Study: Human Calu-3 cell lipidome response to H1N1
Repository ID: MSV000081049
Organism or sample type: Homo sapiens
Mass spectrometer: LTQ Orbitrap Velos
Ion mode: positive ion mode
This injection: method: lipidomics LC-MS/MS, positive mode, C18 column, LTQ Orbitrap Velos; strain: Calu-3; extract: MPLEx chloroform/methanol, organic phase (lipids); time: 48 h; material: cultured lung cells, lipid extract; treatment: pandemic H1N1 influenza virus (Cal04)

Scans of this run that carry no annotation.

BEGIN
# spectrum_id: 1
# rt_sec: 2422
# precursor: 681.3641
"m/z","相対強度"
"487.1783","212"
"549.4711","157"
"552.6292","183"
"561.4926","159"
"575.2294","294"
"583.3401","358"
"605.5496","160"
"620.8386","323"
"621.4531","999"
"627.0939","423"
"636.8349","477"
"645.0012","375"
"663.4272","791"
"664.4523","482"
END

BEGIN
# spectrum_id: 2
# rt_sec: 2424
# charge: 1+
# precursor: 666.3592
"m/z","相対強度"
"96.8947","35"
"109.1083","35"
"184.0702","318"
"271.2015","75"
"279.1115","137"
"311.2910","67"
"335.1718","90"
"433.1496","95"
"453.1135","90"
"508.1898","33"
"509.1765","501"
"542.4869","68"
"565.2363","141"
"621.3004","999"
END

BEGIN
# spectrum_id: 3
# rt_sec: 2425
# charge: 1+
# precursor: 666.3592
"m/z","相対強度"
"184.0393","23"
"395.4314","22"
"481.4127","23"
"580.3079","25"
"581.3842","30"
"621.2841","999"
"621.8889","64"
"648.2654","96"
"649.3244","49"
"657.9495","21"
END

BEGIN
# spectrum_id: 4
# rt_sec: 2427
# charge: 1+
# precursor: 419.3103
"m/z","相対強度"
"85.0796","86"
"127.0591","463"
"141.1064","25"
"148.9692","103"
"261.1436","53"
"275.0827","999"
"289.0719","54"
"293.1503","272"
"401.2293","34"
END

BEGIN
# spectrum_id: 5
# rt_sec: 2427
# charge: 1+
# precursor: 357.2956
"m/z","相対強度"
"108.0521","26"
"115.0374","560"
"227.9221","113"
"267.9637","318"
"279.9517","36"
"285.0095","38"
"286.0064","36"
"287.0045","90"
"292.2442","28"
"298.8375","34"
"316.8536","999"
"317.8553","52"
"326.8484","209"
"339.3388","68"
END

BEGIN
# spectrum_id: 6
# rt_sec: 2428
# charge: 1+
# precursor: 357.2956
"m/z","相対強度"
"113.1315","69"
"115.0166","324"
"133.0309","130"
"227.0612","151"
"245.1458","999"
"297.2335","56"
"299.3728","24"
"321.2518","27"
"325.2808","31"
"339.2342","325"
"340.0995","68"
END

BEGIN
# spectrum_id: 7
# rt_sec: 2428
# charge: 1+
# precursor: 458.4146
"m/z","相対強度"
"98.0952","50"
"116.1055","77"
"156.1361","58"
"174.1464","845"
"325.3058","460"
"440.4032","26"
"458.4140","999"
END

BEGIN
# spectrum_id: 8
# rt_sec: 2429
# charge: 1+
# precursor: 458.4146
"m/z","相対強度"
"156.1481","39"
"174.1281","433"
"325.2853","999"
"326.3377","77"
"373.0420","35"
"400.2278","34"
"412.9242","42"
"440.3758","164"
"441.3604","345"
END

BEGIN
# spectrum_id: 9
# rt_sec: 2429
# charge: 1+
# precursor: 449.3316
"m/z","相対強度"
"109.0753","186"
"111.9203","117"
"128.9524","137"
"154.9619","97"
"260.9883","538"
"267.1331","80"
"281.6928","97"
"322.2869","80"
"337.0187","531"
"343.9077","84"
"384.9581","82"
"393.0802","999"
"409.7796","246"
"434.1321","92"
END

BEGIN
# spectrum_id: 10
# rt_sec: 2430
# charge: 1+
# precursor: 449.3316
"m/z","相対強度"
"141.1859","38"
"242.9008","48"
"319.2012","45"
"363.9511","126"
"389.1516","171"
"391.1881","100"
"393.1604","999"
"393.8055","34"
"395.4155","45"
"413.3435","34"
"429.3497","36"
"431.3672","597"
"432.2781","140"
"440.9915","48"
END

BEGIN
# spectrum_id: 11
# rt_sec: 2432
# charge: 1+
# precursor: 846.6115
"m/z","相対強度"
"503.5805","60"
"521.7117","61"
"522.6251","71"
"564.4355","56"
"661.7333","999"
"670.6735","74"
"759.5184","264"
"761.8478","135"
"785.4708","66"
"787.5774","329"
"803.8573","71"
"810.4962","93"
"828.6844","409"
"830.0912","67"
END

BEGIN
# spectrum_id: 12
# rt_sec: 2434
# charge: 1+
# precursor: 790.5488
"m/z","相対強度"
"98.9846","24"
"184.0705","999"
"185.0740","109"
"186.0762","33"
"198.9709","43"
"326.2135","24"
"383.8285","27"
"498.9993","22"
"674.0009","26"
"714.3430","24"
"790.5554","34"
END

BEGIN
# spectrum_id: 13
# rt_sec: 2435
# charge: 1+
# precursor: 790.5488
"m/z","相対強度"
"177.0616","49"
"184.1129","118"
"354.3671","33"
"505.3054","27"
"604.5334","31"
"605.5814","999"
"649.6933","33"
"703.3850","54"
"731.5013","233"
"732.5459","61"
"733.7925","37"
"762.2900","32"
"772.5308","139"
"773.4463","41"
END

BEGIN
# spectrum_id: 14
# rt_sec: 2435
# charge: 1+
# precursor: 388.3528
"m/z","相対強度"
"105.0685","491"
"122.0948","754"
"284.2907","16"
"388.3522","999"
END

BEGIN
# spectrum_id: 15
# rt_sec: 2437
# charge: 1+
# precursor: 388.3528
"m/z","相対強度"
"105.0586","467"
"122.0243","999"
"370.4117","100"
"371.3194","460"
END

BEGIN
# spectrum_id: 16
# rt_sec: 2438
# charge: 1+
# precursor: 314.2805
"m/z","相対強度"
"113.1084","99"
"136.1231","124"
"182.0742","168"
"201.1042","182"
"205.9673","214"
"239.0129","96"
"240.1715","177"
"254.1909","177"
"255.1099","222"
"267.0983","262"
"268.0771","374"
"282.1674","221"
"296.0749","836"
"297.2714","999"
END

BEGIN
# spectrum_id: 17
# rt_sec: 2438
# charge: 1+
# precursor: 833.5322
"m/z","相対強度"
"96.9238","33"
"97.8740","32"
"172.9903","33"
"174.1402","35"
"184.0707","999"
"185.0743","118"
"219.1271","32"
"357.6921","38"
"390.1397","42"
"520.4971","39"
"730.0203","35"
"746.4700","310"
END

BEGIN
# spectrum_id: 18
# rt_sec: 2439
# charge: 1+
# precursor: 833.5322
"m/z","相対強度"
"183.9883","433"
"327.0703","291"
"355.1052","543"
"503.2457","348"
"550.0913","244"
"648.7394","439"
"712.3687","219"
"746.5961","999"
"774.6978","305"
"777.3824","222"
"790.6316","237"
"797.5660","390"
"815.5903","473"
"825.0415","234"
END

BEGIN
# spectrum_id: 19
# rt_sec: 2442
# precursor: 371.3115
"m/z","相対強度"
"111.0531","26"
"128.9927","203"
"146.9793","188"
"195.0786","55"
"241.1027","275"
"259.1345","999"
"268.2322","29"
"294.9985","34"
"310.9542","46"
"328.9886","290"
"330.0356","31"
"353.1692","134"
"354.2923","65"
"355.0392","277"
END

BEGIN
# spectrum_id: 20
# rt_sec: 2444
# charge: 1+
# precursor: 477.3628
"m/z","相対強度"
"251.1099","91"
"335.3828","90"
"390.4474","81"
"391.2955","124"
"392.0056","249"
"417.2103","354"
"419.2752","162"
"421.2399","139"
"431.4842","94"
"433.0677","202"
"458.7946","102"
"459.5483","659"
"460.3928","999"
"468.9371","123"
END

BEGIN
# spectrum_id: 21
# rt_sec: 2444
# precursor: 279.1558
"m/z","相対強度"
"95.0842","155"
"123.1142","97"
"135.1160","126"
"137.1310","104"
"149.0210","999"
"201.0430","106"
"219.0530","92"
"223.0496","202"
"261.2173","257"
"261.2550","124"
END

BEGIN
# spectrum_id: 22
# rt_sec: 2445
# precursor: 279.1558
"m/z","相対強度"
"149.0722","157"
"155.0784","23"
"167.0962","231"
"205.0309","999"
"219.2394","50"
"223.1897","45"
"233.2574","79"
"235.2736","23"
"237.0779","41"
"247.1853","41"
"261.1411","388"
"262.1825","53"
END

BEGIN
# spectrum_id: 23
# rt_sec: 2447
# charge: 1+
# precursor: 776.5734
"m/z","相対強度"
"183.9577","999"
"185.1779","81"
"448.4651","71"
"512.4950","83"
"520.3911","101"
"591.5742","373"
"676.2023","111"
"698.5236","83"
"715.5232","116"
"717.8282","161"
"733.5045","127"
"751.5231","125"
"758.5916","999"
"759.7245","99"
END

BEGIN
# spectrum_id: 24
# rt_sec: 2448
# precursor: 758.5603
"m/z","相対強度"
"184.0032","999"
"280.9954","396"
"340.9938","71"
"355.1118","73"
"364.3804","77"
"395.2758","74"
"429.1021","223"
"503.1663","241"
"504.2008","107"
"617.7451","98"
"699.5260","163"
"702.4639","132"
"740.5979","259"
"741.4186","155"
END

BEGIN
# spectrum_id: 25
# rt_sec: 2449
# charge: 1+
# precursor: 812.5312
"m/z","相対強度"
"208.0099","999"
"559.7360","105"
"594.6725","70"
"605.7167","886"
"627.5718","543"
"700.2804","87"
"714.6342","466"
"725.5254","746"
"752.3607","65"
"753.5238","176"
"754.6654","61"
"756.3929","406"
"794.6139","199"
"795.6068","132"
END

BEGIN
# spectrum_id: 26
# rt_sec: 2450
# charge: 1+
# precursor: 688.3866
"m/z","相対強度"
"342.0314","203"
"349.9315","229"
"428.9989","209"
"431.0965","430"
"432.0549","373"
"503.3767","421"
"576.3586","261"
"590.4719","209"
"601.3069","195"
"629.2433","240"
"630.1204","284"
"632.3813","854"
"670.3073","999"
"671.5815","785"
END

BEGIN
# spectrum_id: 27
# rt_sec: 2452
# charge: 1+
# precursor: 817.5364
"m/z","相対強度"
"184.0703","138"
"401.3550","104"
"407.2057","222"
"433.3297","349"
"481.3363","107"
"505.2713","999"
"543.3347","79"
"676.6395","108"
"688.3344","221"
"732.6106","140"
"741.4994","82"
"744.5327","186"
"747.3580","132"
"799.6038","364"
END

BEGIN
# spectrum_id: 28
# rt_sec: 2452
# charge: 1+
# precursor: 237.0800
"m/z","相対強度"
"116.9665","999"
"134.9768","109"
"152.9871","29"
"195.0333","808"
"237.0804","27"
END

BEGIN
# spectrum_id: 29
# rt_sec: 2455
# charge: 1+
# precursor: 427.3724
"m/z","相対強度"
"92.9856","22"
"101.0583","531"
"111.0425","999"
"129.0528","662"
"147.0633","60"
"164.9231","23"
"178.0905","20"
"265.3279","22"
"269.2072","76"
"324.3186","27"
"336.0468","22"
"415.9016","21"
END

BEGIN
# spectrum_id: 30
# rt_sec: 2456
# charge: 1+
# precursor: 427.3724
"m/z","相対強度"
"111.0129","29"
"129.0232","125"
"269.1922","999"
"269.7975","20"
"287.1637","250"
"366.8940","32"
"409.3033","112"
"410.2489","41"
END

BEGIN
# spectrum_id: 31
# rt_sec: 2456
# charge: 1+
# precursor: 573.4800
"m/z","相対強度"
"93.0688","286"
"95.0843","999"
"97.1000","234"
"107.0840","297"
"109.0998","464"
"119.0840","116"
"121.0995","566"
"123.1148","214"
"133.0997","162"
"135.1149","448"
"137.1303","217"
"149.1304","151"
"163.1451","117"
"573.4742","158"
END

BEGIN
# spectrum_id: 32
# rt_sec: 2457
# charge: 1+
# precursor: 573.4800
"m/z","相対強度"
"135.1040","363"
"163.1395","235"
"237.2108","298"
"245.2089","235"
"263.1469","667"
"319.2707","841"
"320.2616","257"
"499.4272","340"
"513.2437","482"
"515.1260","572"
"517.3319","201"
"555.4313","999"
"556.4902","980"
"557.1659","217"
END

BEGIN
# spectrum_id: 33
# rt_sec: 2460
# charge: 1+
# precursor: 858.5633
"m/z","相対強度"
"184.0753","690"
"673.6936","608"
"717.8865","150"
"746.4572","147"
"764.6409","117"
"770.4230","158"
"771.5056","999"
"773.6034","397"
"798.9352","570"
"800.3500","147"
"823.7538","142"
"840.4806","401"
"841.4663","174"
"854.5615","130"
END

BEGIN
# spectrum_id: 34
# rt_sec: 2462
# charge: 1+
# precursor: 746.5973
"m/z","相対強度"
"183.9793","999"
"364.3382","22"
"547.4229","43"
"605.6127","203"
"649.5469","34"
"661.0394","39"
"662.0901","21"
"728.3958","102"
"729.5382","91"
END

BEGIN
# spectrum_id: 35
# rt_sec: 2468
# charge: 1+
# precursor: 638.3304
"m/z","相対強度"
"283.2594","28"
"311.2893","28"
"337.0175","40"
"393.0817","95"
"394.0834","82"
"525.1724","89"
"526.1755","309"
"581.2344","128"
"582.2375","999"
END

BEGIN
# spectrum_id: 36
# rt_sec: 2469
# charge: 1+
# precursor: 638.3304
"m/z","相対強度"
"525.2977","41"
"526.2193","36"
"553.2424","38"
"578.4027","28"
"581.3635","202"
"582.2661","999"
"594.3447","41"
"602.3303","30"
"620.3760","92"
"621.3715","359"
"629.7266","64"
END

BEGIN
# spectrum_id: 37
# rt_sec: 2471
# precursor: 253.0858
"m/z","相対強度"
"95.0843","95"
"108.9251","696"
"109.0995","89"
"116.9664","426"
"126.9355","119"
"132.9612","222"
"150.9536","188"
"168.9816","999"
"193.0001","169"
"195.0331","361"
"211.0278","100"
"229.9199","503"
"235.2004","81"
"239.9155","114"
END

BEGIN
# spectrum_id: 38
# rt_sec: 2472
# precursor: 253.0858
"m/z","相対強度"
"138.0913","24"
"139.1275","24"
"151.0175","88"
"169.0540","60"
"175.0718","33"
"177.1613","33"
"179.1719","25"
"192.9865","409"
"194.9984","999"
"195.7907","25"
"207.2465","162"
"210.9717","643"
"217.2321","235"
"235.2226","954"
END

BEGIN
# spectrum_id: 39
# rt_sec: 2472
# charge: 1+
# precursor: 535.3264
"m/z","相対強度"
"367.1408","122"
"423.2026","999"
"479.2636","249"
END

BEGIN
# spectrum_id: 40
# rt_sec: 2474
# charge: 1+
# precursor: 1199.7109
"m/z","相対強度"
"417.4483","70"
"466.5671","108"
"558.7982","140"
"885.7018","235"
"886.5616","473"
"907.7773","166"
"915.4618","131"
"920.4581","82"
"1059.7979","236"
"1114.5103","188"
"1135.9500","126"
"1164.9025","177"
"1181.6298","999"
"1190.7394","214"
END

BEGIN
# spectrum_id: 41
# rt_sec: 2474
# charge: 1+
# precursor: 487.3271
"m/z","相対強度"
"319.1415","156"
"375.2036","999"
"431.2649","221"
END

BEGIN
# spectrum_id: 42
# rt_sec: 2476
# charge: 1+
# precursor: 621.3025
"m/z","相対強度"
"147.1151","34"
"159.0781","36"
"215.1399","97"
"223.0486","107"
"243.1706","33"
"271.2018","199"
"279.1106","160"
"335.1726","131"
"377.0864","39"
"433.1482","250"
"453.1164","130"
"509.1778","288"
"565.2433","39"
"621.3013","999"
END

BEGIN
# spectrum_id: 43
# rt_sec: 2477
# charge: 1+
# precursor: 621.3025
"m/z","相対強度"
"215.0840","34"
"241.1709","83"
"271.1876","151"
"279.0512","52"
"335.1582","176"
"377.1320","30"
"433.1963","111"
"453.2015","40"
"509.2433","391"
"565.2648","999"
END

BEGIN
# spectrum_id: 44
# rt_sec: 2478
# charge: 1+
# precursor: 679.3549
"m/z","相対強度"
"184.0127","669"
"309.1753","179"
"491.4429","183"
"561.3185","241"
"568.7162","121"
"594.1578","150"
"618.6458","132"
"619.4199","273"
"620.1868","131"
"621.1434","141"
"622.0826","153"
"623.2352","183"
"661.4669","999"
"662.4599","798"
END

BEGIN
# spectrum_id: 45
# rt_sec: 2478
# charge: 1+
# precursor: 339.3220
"m/z","相対強度"
"95.0843","999"
"97.0999","578"
"109.0997","734"
"111.1153","332"
"121.0996","43"
"123.1152","441"
"125.1306","72"
"135.1149","50"
"137.1305","217"
"149.1306","43"
"151.1457","89"
"165.1612","61"
"249.2544","114"
"267.2643","434"
END

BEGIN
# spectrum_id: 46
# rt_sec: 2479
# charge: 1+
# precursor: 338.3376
"m/z","相対強度"
"135.0982","22"
"184.0515","41"
"212.1801","52"
"226.2556","54"
"240.2276","39"
"296.2605","41"
"303.3129","516"
"321.3254","999"
END

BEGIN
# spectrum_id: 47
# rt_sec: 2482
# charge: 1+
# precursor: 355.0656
"m/z","相対強度"
"98.9637","36"
"103.1393","127"
"175.1382","94"
"176.0601","36"
"239.2357","37"
"266.9862","999"
"267.9294","37"
"284.8837","70"
"291.9910","35"
"309.2669","56"
"336.2929","72"
"337.2479","284"
"338.1860","95"
"339.1837","43"
END

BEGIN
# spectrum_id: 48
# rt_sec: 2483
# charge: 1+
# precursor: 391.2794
"m/z","相対強度"
"113.0652","301"
"148.9629","875"
"166.9597","178"
"251.0443","21"
"261.0651","211"
"278.1644","30"
"279.1347","999"
"373.3075","70"
END

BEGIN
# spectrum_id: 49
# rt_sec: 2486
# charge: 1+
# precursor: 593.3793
"m/z","相対強度"
"508.2847","526"
"509.2512","247"
"533.2778","484"
"535.4719","554"
"549.9582","283"
"551.3271","248"
"557.5773","279"
"574.5340","518"
"575.6048","805"
"576.3738","999"
"577.3572","249"
"584.2802","233"
"585.0720","423"
"585.7023","235"
END

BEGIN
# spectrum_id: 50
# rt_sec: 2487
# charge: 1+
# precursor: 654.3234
"m/z","相対強度"
"283.2672","59"
"297.2572","56"
"311.3427","33"
"325.3844","40"
"436.2314","37"
"549.1260","34"
"580.4275","56"
"594.4884","36"
"598.2723","55"
"618.6380","49"
"635.6848","40"
"636.7805","301"
"637.3912","999"
"638.2725","70"
END

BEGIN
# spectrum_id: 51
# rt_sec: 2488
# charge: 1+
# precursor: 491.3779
"m/z","相対強度"
"270.2443","68"
"298.2856","73"
"340.7310","74"
"357.3434","128"
"404.0454","76"
"405.9616","109"
"426.4612","68"
"431.1690","103"
"432.2563","174"
"433.3072","239"
"455.1800","127"
"456.3324","133"
"473.2781","999"
"474.4379","319"
END

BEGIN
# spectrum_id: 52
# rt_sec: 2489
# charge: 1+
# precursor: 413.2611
"m/z","相対強度"
"128.0705","71"
"129.0320","107"
"255.1732","427"
"269.1469","370"
"273.2602","117"
"287.2301","146"
"301.1862","919"
"313.1974","144"
"353.1943","282"
"355.1353","69"
"377.2072","96"
"395.2350","999"
"396.3096","178"
"404.0431","112"
END

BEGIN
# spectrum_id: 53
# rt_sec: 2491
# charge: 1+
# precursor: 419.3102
"m/z","相対強度"
"127.0780","309"
"148.9547","144"
"261.1494","21"
"274.1173","45"
"275.1114","999"
"293.1282","127"
"401.3097","26"
END

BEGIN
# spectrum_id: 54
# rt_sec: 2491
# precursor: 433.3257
"m/z","相対強度"
"98.9829","999"
"149.0212","57"
"208.9501","203"
"210.9470","277"
"212.9437","41"
"320.9163","43"
"322.9115","33"
"377.0776","24"
END

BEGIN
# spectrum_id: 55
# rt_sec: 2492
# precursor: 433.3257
"m/z","相対強度"
"127.0869","98"
"141.0883","85"
"208.9563","74"
"210.8802","94"
"275.0635","112"
"289.0645","110"
"293.1423","199"
"307.1947","70"
"318.9504","109"
"320.8623","999"
"321.9551","58"
"322.9446","728"
"377.0976","92"
"415.2126","60"
END

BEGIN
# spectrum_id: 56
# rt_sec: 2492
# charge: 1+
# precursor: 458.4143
"m/z","相対強度"
"156.1362","72"
"174.1465","340"
"325.3060","999"
"440.4042","44"
"458.4145","769"
END

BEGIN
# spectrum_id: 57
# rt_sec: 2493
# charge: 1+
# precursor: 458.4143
"m/z","相対強度"
"174.0750","128"
"325.2646","999"
"326.1551","44"
"440.4501","82"
"441.4312","82"
END

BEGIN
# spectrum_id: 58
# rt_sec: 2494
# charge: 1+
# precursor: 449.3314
"m/z","相対強度"
"141.0036","28"
"235.2439","30"
"257.1088","29"
"279.2972","31"
"364.1236","46"
"375.2606","101"
"389.3382","31"
"391.4583","57"
"393.0718","999"
"393.9401","59"
"404.7277","68"
"417.3247","33"
"431.3853","456"
"432.3310","50"
END

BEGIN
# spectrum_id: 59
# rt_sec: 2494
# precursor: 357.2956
"m/z","相対強度"
"115.0374","427"
"227.9220","171"
"237.9199","36"
"267.9639","346"
"268.9926","110"
"270.9722","41"
"285.0055","169"
"286.0068","139"
"287.0030","835"
"288.0011","46"
"296.2908","61"
"298.8445","35"
"316.8537","999"
"326.8488","185"
END

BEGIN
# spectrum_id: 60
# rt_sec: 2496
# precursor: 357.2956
"m/z","相対強度"
"114.9894","334"
"132.9797","123"
"207.1382","25"
"227.2114","158"
"245.1069","999"
"269.1112","102"
"270.0488","39"
"301.2490","57"
"327.2428","23"
"328.9621","28"
"339.2309","222"
"340.3069","45"
"348.6850","21"
END
